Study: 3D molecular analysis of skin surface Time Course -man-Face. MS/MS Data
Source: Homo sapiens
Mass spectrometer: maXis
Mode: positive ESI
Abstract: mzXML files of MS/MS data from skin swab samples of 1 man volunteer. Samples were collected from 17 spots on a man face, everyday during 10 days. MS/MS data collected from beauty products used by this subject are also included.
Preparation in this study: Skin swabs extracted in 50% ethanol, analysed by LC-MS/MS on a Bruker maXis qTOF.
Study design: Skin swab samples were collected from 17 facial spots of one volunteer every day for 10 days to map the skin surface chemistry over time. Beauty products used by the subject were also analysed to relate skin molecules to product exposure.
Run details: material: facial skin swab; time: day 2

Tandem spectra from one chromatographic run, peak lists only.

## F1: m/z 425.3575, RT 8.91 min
high (>50%) | 425.362
low (<15%) | 423.321	423.258	422.337	387.162	353.422	314.743	244.889	243.930	158.971

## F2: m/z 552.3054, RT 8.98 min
high (>50%) | 511.281	142.938
mid (15-50%) | 530.289	513.295	512.278
low (<15%) | 529.329	529.312	529.277	518.300	458.355

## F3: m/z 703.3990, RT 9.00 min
high (>50%) | 430.915
mid (15-50%) | 700.477	677.092	584.455	583.448	498.896	362.925	299.209	226.951	158.965

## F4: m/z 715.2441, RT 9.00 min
high (>50%) | 164.921
mid (15-50%) | 710.680	647.249	488.321	401.221	383.224	300.896	218.112	142.940	121.856

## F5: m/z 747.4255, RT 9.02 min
high (>50%) | 747.427
mid (15-50%) | 744.833	726.790
low (<15%) | 744.539	678.358	515.103	472.950	463.206	377.283	287.147

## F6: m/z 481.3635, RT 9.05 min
high (>50%) | 441.294	365.283	226.963
mid (15-50%) | 478.333	442.313	380.312	379.291	366.275	361.017	103.057

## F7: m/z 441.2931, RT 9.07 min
high (>50%) | 441.293	439.505	438.500
mid (15-50%) | 439.470	438.123	425.694	425.374	339.130	238.915	214.255

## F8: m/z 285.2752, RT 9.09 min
high (>50%) | 257.248
mid (15-50%) | 283.230	243.126	219.130	145.123	135.085
low (<15%) | 283.146	121.097	81.116

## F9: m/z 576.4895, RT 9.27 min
high (>50%) | 576.494
mid (15-50%) | 573.113	164.922
low (<15%) | 574.389	573.419	554.063	385.890	291.126	260.031	210.933

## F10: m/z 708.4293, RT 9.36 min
high (>50%) | 705.455	640.442
mid (15-50%) | 706.465	706.116	705.980	641.932	640.939	572.707	255.156	226.954

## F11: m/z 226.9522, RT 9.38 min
high (>50%) | 158.963
mid (15-50%) | 226.951	225.143	210.098	177.134	161.962	90.975

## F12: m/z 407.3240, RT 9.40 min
high (>50%) | 407.330
mid (15-50%) | 405.226	405.180	390.853	365.859	339.036	317.103	270.977	193.980	75.052

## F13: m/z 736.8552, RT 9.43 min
high (>50%) | 733.967	717.120	711.099	705.950	688.487	682.791	566.897	226.949	158.966	150.071

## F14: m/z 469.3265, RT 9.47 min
high (>50%) | 469.323
mid (15-50%) | 467.804	467.531	467.392	467.284	466.544	466.389	466.157	200.951
low (<15%) | 133.020

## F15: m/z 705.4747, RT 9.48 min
high (>50%) | 669.965	430.912
mid (15-50%) | 703.501	703.465	703.142	669.473	498.899	362.929	226.952	158.964

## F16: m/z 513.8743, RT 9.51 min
high (>50%) | 513.874	470.323	378.901	242.932	135.002
mid (15-50%) | 511.805	511.318	511.252	247.168	188.989

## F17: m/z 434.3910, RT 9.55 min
high (>50%) | 434.391
mid (15-50%) | 432.346	431.338	418.916	379.869	348.188	331.252	320.883	226.955	158.971

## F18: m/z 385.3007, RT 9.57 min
high (>50%) | 383.285	383.257	373.789	356.881	319.052	317.231	311.184	214.268
mid (15-50%) | 346.850	271.147

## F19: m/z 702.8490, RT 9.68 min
high (>50%) | 669.955	669.461	566.896	430.906	362.925	226.947	158.965
mid (15-50%) | 702.846	698.983	498.898

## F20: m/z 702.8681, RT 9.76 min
high (>50%) | 699.485	698.988	430.912
mid (15-50%) | 699.991	566.894	362.929	226.951	158.963
low (<15%) | 700.504	498.908

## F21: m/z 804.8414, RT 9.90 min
high (>50%) | 634.871	430.906	362.924	226.949
mid (15-50%) | 800.712	770.850	702.868	596.857	566.891	158.962
